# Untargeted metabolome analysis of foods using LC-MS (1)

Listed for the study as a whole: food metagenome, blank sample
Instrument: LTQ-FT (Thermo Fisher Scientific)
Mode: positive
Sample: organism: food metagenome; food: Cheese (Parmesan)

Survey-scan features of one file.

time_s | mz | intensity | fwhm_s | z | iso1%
2871 | 1166.825 | 5.6e5 | 7 | - | -
2871 | 972.472 | 5.2e5 | 10 | - | -
2871 | 1166.632 | 5.2e5 | 15 | - | -
2871 | 1320.873 | 5.1e5 | 10 | - | -
2871 | 1320.010 | 4.9e5 | 12 | 1 | 72
2871 | 1026.896 | 4.8e5 | 8 | 3 | 118
2871 | 1029.618 | 4.8e5 | 15 | - | -
2871 | 1027.455 | 4.3e5 | 11 | - | -
2871 | 1206.228 | 3.0e5 | 16 | - | -
2873 | 992.599 | 1.5e6 | 15 | - | -
2873 | 1205.154 | 1.4e6 | 16 | - | -
2873 | 1069.353 | 1.4e6 | 12 | - | -
2873 | 1292.703 | 1.4e6 | 14 | - | -
2873 | 937.455 | 1.3e6 | 10 | - | -
2873 | 1205.013 | 1.3e6 | 23 | - | -
2873 | 855.081 | 1.2e6 | 13 | - | -
2873 | 992.423 | 1.2e6 | 15 | - | -
2873 | 1054.322 | 1.2e6 | 12 | - | -
2873 | 1297.705 | 1.1e6 | 19 | - | -
2873 | 1405.678 | 1.1e6 | 15 | - | -
2873 | 1155.506 | 1.1e6 | 10 | - | -
2873 | 1204.870 | 9.8e5 | 13 | - | -
2873 | 1155.133 | 9.0e5 | 10 | 2 | 136
2873 | 1320.584 | 9.0e5 | 15 | - | -
2873 | 1297.785 | 8.6e5 | 16 | - | -
2873 | 690.541 | 8.0e5 | 15 | - | -
2873 | 1297.860 | 7.9e5 | 21 | - | -
2873 | 613.817 | 7.8e5 | 15 | - | -
2873 | 1093.907 | 7.6e5 | 13 | - | -
2873 | 1298.083 | 7.2e5 | 8 | - | -
2873 | 1068.350 | 7.1e5 | 13 | - | -
2873 | 770.833 | 6.2e5 | 8 | - | -
2873 | 1297.320 | 6.2e5 | 11 | - | -
2873 | 924.408 | 6.0e5 | 8 | - | -
2873 | 771.034 | 5.7e5 | 12 | - | -
2873 | 924.508 | 5.4e5 | 10 | - | -
2873 | 771.235 | 5.1e5 | 8 | - | -
2873 | 1166.696 | 5.0e5 | 16 | - | -
2873 | 1205.301 | 4.6e5 | 18 | - | -
2873 | 1054.947 | 3.8e5 | 10 | - | -
2873 | 937.230 | 3.4e5 | 12 | 3 | 262
2875 | 992.657 | 1.5e6 | 10 | - | -
2875 | 1204.797 | 1.3e6 | 19 | - | -
2875 | 855.482 | 1.2e6 | 15 | - | -
2875 | 924.607 | 1.1e6 | 13 | - | -
2875 | 1320.151 | 9.8e5 | 13 | - | -
2875 | 1169.645 | 8.7e5 | 13 | - | -
2875 | 855.683 | 8.1e5 | 12 | - | -
2875 | 1124.408 | 7.9e5 | 16 | 3 | 268
2875 | 1320.573 | 7.6e5 | 15 | - | -
2875 | 992.891 | 7.4e5 | 12 | - | -
2875 | 888.167 | 7.0e5 | 10 | - | -
2875 | 992.834 | 6.9e5 | 10 | - | -
2875 | 1205.280 | 6.8e5 | 13 | - | -
2875 | 1087.851 | 6.4e5 | 15 | 2 | 107
2875 | 1405.933 | 6.3e5 | 13 | - | -
2875 | 1405.512 | 6.0e5 | 10 | 3 | 130
2875 | 1027.118 | 5.6e5 | 12 | - | -
2875 | 789.186 | 5.4e5 | 15 | - | -
2875 | 855.883 | 5.1e5 | 10 | - | -
2875 | 1406.016 | 4.8e5 | 12 | - | -
2875 | 1169.264 | 4.8e5 | 8 | - | -
2875 | 1170.020 | 4.5e5 | 10 | - | -
2875 | 1027.007 | 4.4e5 | 13 | - | -
2875 | 1170.142 | 4.1e5 | 16 | - | -
2875 | 1342.602 | 4.1e5 | 10 | - | -
2875 | 1169.396 | 3.9e5 | 11 | 2 | 226
2877 | 1125.013 | 1.2e6 | 13 | - | -
2877 | 1169.767 | 1.2e6 | 11 | - | -
2877 | 896.503 | 1.1e6 | 16 | 3 | 103
2877 | 1124.946 | 9.9e5 | 23 | - | -
2877 | 1204.727 | 9.2e5 | 15 | 2 | 152
2877 | 1029.501 | 8.4e5 | 8 | - | -
2877 | 1336.597 | 6.7e5 | 15 | - | -
2877 | 1298.012 | 6.6e5 | 13 | - | -
2877 | 974.528 | 6.4e5 | 10 | - | -
2877 | 888.220 | 6.1e5 | 13 | - | -
2877 | 1405.428 | 6.1e5 | 8 | 3 | 154
2877 | 974.279 | 6.0e5 | 8 | 2 | 94
2877 | 1155.760 | 5.3e5 | 15 | - | -
2877 | 1297.398 | 5.3e5 | 19 | - | -
2877 | 1088.603 | 5.2e5 | 13 | - | -
2877 | 1074.588 | 4.9e5 | 11 | - | -
2877 | 877.899 | 4.4e5 | 11 | - | -
2877 | 1038.248 | 4.1e5 | 11 | 3 | 166
2877 | 1039.905 | 3.9e5 | 10 | - | -
2878 | 1124.811 | 1.2e6 | 18 | - | -
2878 | 1297.629 | 1.1e6 | 16 | - | -
2878 | 1097.123 | 9.9e5 | 8 | - | -
2878 | 1203.931 | 8.7e5 | 8 | - | -
2878 | 1039.684 | 8.5e5 | 10 | - | -
2878 | 1088.102 | 8.0e5 | 13 | - | -
2878 | 1054.824 | 7.7e5 | 21 | - | -
2878 | 1297.940 | 7.7e5 | 13 | - | -
2878 | 1336.737 | 7.7e5 | 13 | - | -
2878 | 1297.552 | 7.4e5 | 23 | - | -
2878 | 1203.181 | 7.2e5 | 10 | 2 | 147
2878 | 1337.021 | 6.9e5 | 11 | - | -
2878 | 878.097 | 6.2e5 | 7 | - | -
2878 | 1336.879 | 4.8e5 | 11 | - | -
2878 | 1478.810 | 4.6e5 | 10 | 3 | 199
2878 | 1297.377 | 3.9e5 | 12 | - | -
2878 | 936.016 | 3.3e5 | 11 | - | -
2880 | 1054.513 | 1.4e6 | 8 | - | -
2880 | 690.532 | 9.5e5 | 27 | - | -
2880 | 628.028 | 8.7e5 | 11 | - | -
2880 | 1205.368 | 8.0e5 | 18 | - | -
2880 | 1109.358 | 7.4e5 | 10 | - | -
2880 | 1204.654 | 5.7e5 | 8 | - | -
2880 | 1336.452 | 5.2e5 | 11 | - | -
2880 | 1337.167 | 4.9e5 | 8 | - | -
2880 | 709.051 | 4.9e5 | 8 | - | -
2880 | 1061.640 | 4.1e5 | 10 | - | -
2880 | 920.696 | 3.5e5 | 16 | - | -
2881 | 613.807 | 9.0e5 | 27 | - | -
2881 | 1344.252 | 8.7e5 | 18 | 2 | 164
2881 | 1039.574 | 5.0e5 | 13 | - | -
2881 | 947.421 | 4.6e5 | 30 | - | -
2881 | 1104.825 | 4.2e5 | 16 | - | -
2881 | 1061.698 | 4.1e5 | 9 | - | -
2883 | 860.385 | 1.4e6 | 16 | - | -
2883 | 1263.702 | 9.5e5 | 23 | - | -
2883 | 1263.953 | 7.6e5 | 10 | - | -
2883 | 1447.525 | 7.0e5 | 32 | - | -
2883 | 1350.174 | 6.6e5 | 11 | 3 | 122
2883 | 450.316 | 5.1e5 | 8 | - | -
2883 | 1182.709 | 4.8e5 | 11 | - | -
2883 | 1123.610 | 3.4e5 | 11 | - | -
2883 | 502.209 | 3.3e5 | 20 | - | -
2884 | 1306.005 | 1.2e6 | 15 | - | -
2884 | 1181.524 | 6.8e5 | 18 | - | -
2884 | 1286.901 | 6.3e5 | 14 | - | -
2884 | 788.600 | 6.1e5 | 11 | - | -
2884 | 1061.763 | 5.5e5 | 16 | - | -
2884 | 450.269 | 5.5e5 | 11 | - | -
2884 | 1122.354 | 5.4e5 | 75 | - | -
2884 | 450.364 | 5.3e5 | 11 | - | -
2884 | 525.451 | 4.9e5 | 8 | - | -
2884 | 675.435 | 4.5e5 | 11 | - | -
2884 | 525.507 | 4.5e5 | 10 | - | -
2884 | 675.578 | 3.9e5 | 8 | - | -
2884 | 394.149 | 3.9e5 | 8 | - | -
2884 | 628.364 | 3.4e5 | 10 | - | -
2884 | 965.354 | 3.4e5 | 11 | 3 | 161
2884 | 394.025 | 3.1e5 | 7 | - | -
2886 | 945.519 | 1.4e6 | 16 | - | -
2886 | 1142.504 | 1.0e6 | 13 | 2 | 116
2886 | 1287.360 | 9.7e5 | 20 | - | -
2886 | 1286.695 | 9.5e5 | 21 | - | -
2886 | 859.748 | 8.3e5 | 18 | - | -
2886 | 1053.023 | 7.6e5 | 28 | - | -
2886 | 1306.151 | 7.1e5 | 15 | - | -
2886 | 945.876 | 6.8e5 | 10 | - | -
2886 | 914.203 | 6.2e5 | 11 | - | -
2886 | 1016.004 | 5.9e5 | 13 | - | -
2886 | 860.568 | 5.8e5 | 10 | - | -
2886 | 914.503 | 5.7e5 | 13 | - | -
2886 | 1125.867 | 5.4e5 | 62 | - | -
2886 | 450.411 | 4.7e5 | 11 | - | -
2886 | 394.066 | 4.4e5 | 10 | - | -
2886 | 450.504 | 4.1e5 | 60 | - | -
2886 | 945.675 | 3.8e5 | 8 | - | -
2886 | 675.364 | 3.7e5 | 8 | - | -
2886 | 675.650 | 3.6e5 | 8 | - | -
2886 | 350.354 | 3.6e5 | 7 | - | -
2888 | 1181.827 | 1.3e6 | 11 | 2 | 100
2888 | 1305.720 | 9.6e5 | 12 | - | -
2888 | 1306.293 | 9.4e5 | 8 | - | -
2888 | 947.925 | 9.2e5 | 8 | - | -
2888 | 1052.915 | 9.0e5 | 8 | - | -
2888 | 1051.190 | 7.9e5 | 11 | - | -
2888 | 1182.582 | 6.7e5 | 16 | - | -
2888 | 796.480 | 6.5e5 | 16 | - | -
2888 | 1181.702 | 6.1e5 | 13 | - | -
2888 | 675.508 | 5.8e5 | 10 | - | -
2888 | 1015.779 | 5.0e5 | 15 | 3 | 130
2888 | 1267.798 | 5.0e5 | 8 | - | -
2888 | 841.121 | 4.2e5 | 37 | - | -
2888 | 1142.379 | 4.2e5 | 13 | - | -
2888 | 350.317 | 3.9e5 | 8 | - | -
2889 | 1350.939 | 1.3e6 | 15 | - | -
2889 | 1142.755 | 1.1e6 | 15 | - | -
2889 | 591.069 | 8.1e5 | 10 | - | -
2889 | 1015.892 | 7.5e5 | 15 | - | -
2889 | 591.194 | 7.4e5 | 15 | - | -
2889 | 591.132 | 7.3e5 | 13 | - | -
2889 | 914.604 | 7.2e5 | 12 | - | -
2889 | 1448.030 | 7.1e5 | 18 | - | -
2889 | 945.976 | 6.5e5 | 13 | - | -
2889 | 424.946 | 5.9e5 | 53 | - | -
2889 | 1286.580 | 5.7e5 | 25 | - | -
2889 | 590.944 | 5.3e5 | 10 | - | -
2889 | 460.358 | 5.1e5 | 43 | - | -
2889 | 788.519 | 4.9e5 | 13 | - | -
2889 | 591.257 | 4.2e5 | 10 | - | -
2889 | 1351.515 | 3.7e5 | 13 | 2 | 260
2889 | 561.631 | 3.6e5 | 119 | - | -
2891 | 1305.864 | 1.1e6 | 13 | - | -
2891 | 860.476 | 1.1e6 | 16 | - | -
2891 | 591.006 | 7.1e5 | 11 | - | -
